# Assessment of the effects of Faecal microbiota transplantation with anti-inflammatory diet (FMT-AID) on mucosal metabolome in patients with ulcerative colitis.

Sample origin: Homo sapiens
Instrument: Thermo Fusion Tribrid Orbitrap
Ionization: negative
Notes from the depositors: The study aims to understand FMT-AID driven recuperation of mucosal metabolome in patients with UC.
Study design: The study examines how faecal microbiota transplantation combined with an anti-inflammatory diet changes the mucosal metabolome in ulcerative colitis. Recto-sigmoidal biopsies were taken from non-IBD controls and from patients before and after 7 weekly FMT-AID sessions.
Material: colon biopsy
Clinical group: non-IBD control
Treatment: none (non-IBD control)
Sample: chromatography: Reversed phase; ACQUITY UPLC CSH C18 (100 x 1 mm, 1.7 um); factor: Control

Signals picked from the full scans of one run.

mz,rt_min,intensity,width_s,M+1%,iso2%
103.9201,2.94,6.1e3,12,-,-
201.9062,2.94,5.5e3,20,-,-
133.9234,2.94,5.2e3,12,-,-
146.9658,2.97,9.4e4,34,-,-
226.9181,2.97,3.5e4,108,-,-
146.9385,2.97,3.0e4,74,-,-
186.9295,2.97,2.4e4,60,-,-
226.9276,2.97,1.9e4,94,-,-
248.9001,2.97,1.8e4,53,-,-
300.9856,2.97,1.5e4,11,-,-
104.0207,2.97,1.4e4,39,-,-
258.9162,2.97,1.4e4,64,-,-
305.9318,2.97,1.1e4,51,-,-
340.0587,2.97,8.7e3,14,-,-
142.9531,2.97,7.9e3,16,-,-
112.9876,2.97,7.8e3,14,-,-
437.8486,2.97,7.6e3,20,-,-
309.8797,2.97,7.1e3,46,-,-
316.8875,2.97,6.9e3,21,-,-
268.8685,2.97,6.7e3,20,-,-
226.9661,2.97,5.9e3,23,-,-
132.8677,2.97,5.7e3,12,-,-
199.9363,2.97,4.8e3,12,-,-
72.9929,3.00,4.8e4,119,-,-
91.0132,3.00,3.7e4,11,-,-
173.0067,3.00,2.0e4,85,-,-
283.9028,3.00,1.9e4,92,-,-
119.9468,3.00,1.1e4,50,-,-
142.9248,3.00,9.4e3,69,-,-
309.8702,3.00,8.6e3,46,-,-
384.9356,3.00,8.6e3,12,-,-
150.0262,3.00,8.5e3,27,-,-
369.1405,3.00,7.5e3,12,-,-
243.9470,3.00,7.4e3,53,-,-
309.8566,3.00,6.8e3,30,-,-
163.8973,3.00,6.6e3,18,-,-
106.0225,3.00,6.5e3,44,-,-
207.0147,3.03,7.7e4,146,-,-
179.9362,3.03,2.2e4,76,-,-
371.9012,3.03,2.1e4,69,-,-
414.0435,3.03,2.0e4,53,-,-
162.8934,3.03,1.9e4,119,-,-
89.0336,3.03,1.8e4,32,-,-
291.8652,3.03,1.5e4,48,-,-
219.9313,3.03,1.3e4,66,-,-
289.8855,3.03,1.2e4,71,-,-
421.8837,3.03,9.6e3,25,-,-
196.9411,3.03,9.3e3,50,-,-
135.0450,3.03,7.7e3,92,-,-
145.0313,3.03,7.3e3,41,-,-
299.9192,3.03,7.1e3,14,-,-
75.0158,3.03,6.9e3,25,-,-
326.9036,3.03,6.9e3,18,-,-
307.0339,3.03,6.8e3,83,-,-
240.9029,3.03,6.7e3,66,-,-
199.0976,3.03,6.5e3,28,-,-
114.0559,3.03,6.1e3,25,-,-
300.9024,3.03,6.0e3,16,-,-
172.9579,3.03,5.8e3,12,-,-
160.0662,3.03,5.5e3,14,-,-
241.8827,3.06,2.7e4,73,-,-
275.9188,3.06,1.7e4,50,-,-
88.0039,3.06,1.4e4,439,-,-
90.9974,3.06,1.1e4,16,-,-
232.0287,3.06,8.4e3,16,-,-
171.9469,3.06,8.3e3,35,-,-
187.8887,3.06,8.2e3,55,-,-
359.8713,3.06,8.1e3,46,-,-
197.9402,3.06,7.7e3,48,-,-
158.8930,3.06,7.6e3,50,-,-
172.9370,3.06,6.4e3,16,-,-
90.9934,3.09,3.6e4,11,-,-
91.0130,3.09,3.4e4,7,-,-
228.9967,3.09,1.8e4,85,-,-
76.0119,3.09,1.6e4,110,-,-
100.0038,3.09,9.9e3,124,-,-
369.8611,3.09,9.7e3,44,-,-
123.9463,3.09,8.0e3,71,-,-
139.0035,3.09,7.5e3,87,-,-
101.0050,3.09,7.1e3,89,-,-
201.1133,3.09,6.7e3,23,-,-
111.0450,3.09,6.3e3,39,-,-
174.0020,3.09,5.2e3,12,-,-
198.9364,3.12,5.9e4,112,-,-
302.0662,3.12,4.2e4,14,-,-
98.0246,3.12,1.5e4,415,-,-
304.0632,3.12,1.2e4,11,-,-
190.0721,3.12,1.1e4,14,-,-
155.0349,3.12,8.9e3,98,-,-
257.0781,3.12,8.4e3,16,-,-
283.9134,3.12,7.8e3,34,-,-
102.9332,3.12,6.9e3,14,-,-
254.9818,3.12,6.8e3,39,-,-
266.0896,3.12,6.6e3,9,-,-
162.0488,3.12,6.5e3,21,-,-
329.0854,3.15,3.2e4,12,-,-
360.9708,3.15,1.5e4,76,-,-
237.0882,3.15,1.3e4,19,-,-
95.0249,3.15,8.8e3,122,-,-
240.8710,3.15,6.5e3,46,-,-
96.9612,3.15,6.5e3,30,-,-
112.9870,3.15,5.6e3,14,-,-
75.0013,3.15,5.6e3,27,-,-
91.0990,3.15,5.3e3,23,-,-
286.0571,3.18,3.3e4,27,-,-
709.1115,3.18,1.4e4,16,-,-
209.9269,3.18,1.3e4,74,-,-
361.0909,3.18,1.3e4,19,-,-
159.8938,3.18,1.2e4,122,-,-
711.0707,3.18,1.2e4,14,-,-
338.0666,3.18,1.1e4,12,-,-
188.8876,3.18,8.2e3,80,-,-
127.0035,3.18,7.0e3,25,-,-
126.9049,3.18,6.8e3,37,-,-
166.0145,3.18,6.0e3,12,-,-
79.9572,3.18,5.6e3,19,-,-
195.0510,3.18,5.4e3,7,-,-
655.1092,3.21,6.2e4,18,20,-
649.0918,3.21,5.5e4,14,19,-
664.0567,3.21,5.5e4,18,27,-
67.9049,3.21,4.7e4,14,-,-
306.0767,3.21,3.4e4,18,-,-
671.0739,3.21,2.2e4,16,27,-
677.0909,3.21,1.5e4,19,-,-
67.9055,3.21,1.4e4,14,-,-
732.0442,3.21,1.3e4,12,-,-
339.9923,3.21,1.2e4,82,-,-
229.8743,3.21,1.2e4,71,-,-
160.8926,3.21,1.1e4,217,-,-
68.0164,3.21,1.0e4,11,-,-
102.9332,3.21,9.7e3,16,-,-
239.9128,3.21,7.8e3,21,-,-
70.3474,3.21,7.1e3,11,-,-
667.0650,3.21,7.1e3,12,-,-
199.0724,3.24,3.2e4,18,-,-
238.9129,3.24,2.5e4,25,-,-
194.9058,3.24,2.0e4,23,-,-
102.0195,3.24,1.8e4,447,-,-
116.9425,3.24,7.8e3,55,-,-
159.1026,3.24,7.4e3,92,-,-
208.0180,3.24,5.3e3,37,-,-
218.0671,3.26,7.1e4,18,-,-
304.0676,3.26,6.9e4,23,16,-
91.0131,3.26,4.0e4,14,-,-
90.9933,3.26,2.9e4,16,-,-
136.0331,3.26,8.8e3,62,-,-
112.9877,3.26,8.5e3,21,-,-
231.0988,3.26,7.4e3,14,-,-
237.9165,3.26,6.1e3,14,-,-
196.8947,3.26,5.7e3,16,-,-
246.0621,3.26,4.8e3,7,-,-
204.9424,3.29,3.0e4,69,-,-
404.0150,3.29,2.7e4,57,-,-
316.9481,3.29,1.8e4,57,-,-
208.9346,3.29,1.3e4,69,-,-
326.0496,3.29,1.2e4,28,-,-
163.9413,3.29,1.1e4,156,-,-
126.0195,3.29,1.1e4,474,-,-
159.0298,3.29,7.9e3,34,-,-
320.8865,3.29,7.6e3,50,-,-
199.0976,3.29,6.6e3,48,-,-
89.0338,3.32,1.9e4,23,-,-
261.8511,3.32,1.8e4,73,-,-
372.9015,3.32,1.5e4,48,-,-
419.9882,3.32,1.5e4,44,-,-
291.8838,3.32,1.2e4,74,-,-
376.0864,3.32,1.1e4,73,-,-
410.0473,3.32,1.1e4,78,-,-
114.9897,3.32,9.7e3,106,-,-
160.9392,3.32,8.6e3,106,-,-
148.9389,3.32,6.6e3,12,-,-
196.0615,3.32,6.0e3,23,-,-
432.0139,3.32,6.0e3,23,-,-
343.9951,3.32,5.8e3,21,-,-
268.8686,3.32,5.4e3,12,-,-
264.1372,3.35,5.8e4,14,-,-
310.9312,3.35,4.9e4,57,-,-
335.8911,3.35,4.5e4,73,-,-
303.9137,3.35,3.9e4,73,-,-
304.9141,3.35,3.3e4,82,-,-
365.8839,3.35,2.2e4,73,-,-
410.0319,3.35,2.1e4,50,-,-
307.8907,3.35,2.1e4,53,-,-
240.0515,3.35,1.7e4,55,-,-
203.9461,3.35,1.6e4,53,-,-
190.8883,3.35,1.3e4,82,-,-
236.9266,3.35,1.1e4,92,-,-
98.9642,3.35,1.0e4,74,-,-
325.8623,3.35,9.7e3,44,-,-
294.9838,3.35,7.8e3,57,-,-
232.9351,3.35,7.6e3,21,-,-
211.0612,3.35,7.2e3,48,-,-
184.8897,3.35,6.8e3,67,-,-
285.9087,3.38,1.0e5,74,-,-
248.9606,3.38,4.6e4,64,-,-
305.0182,3.38,2.4e4,82,-,-
378.9186,3.38,2.0e4,55,-,-
418.0300,3.38,1.5e4,55,-,-
579.0274,3.38,1.4e4,85,-,-
141.0192,3.38,1.3e4,405,-,-
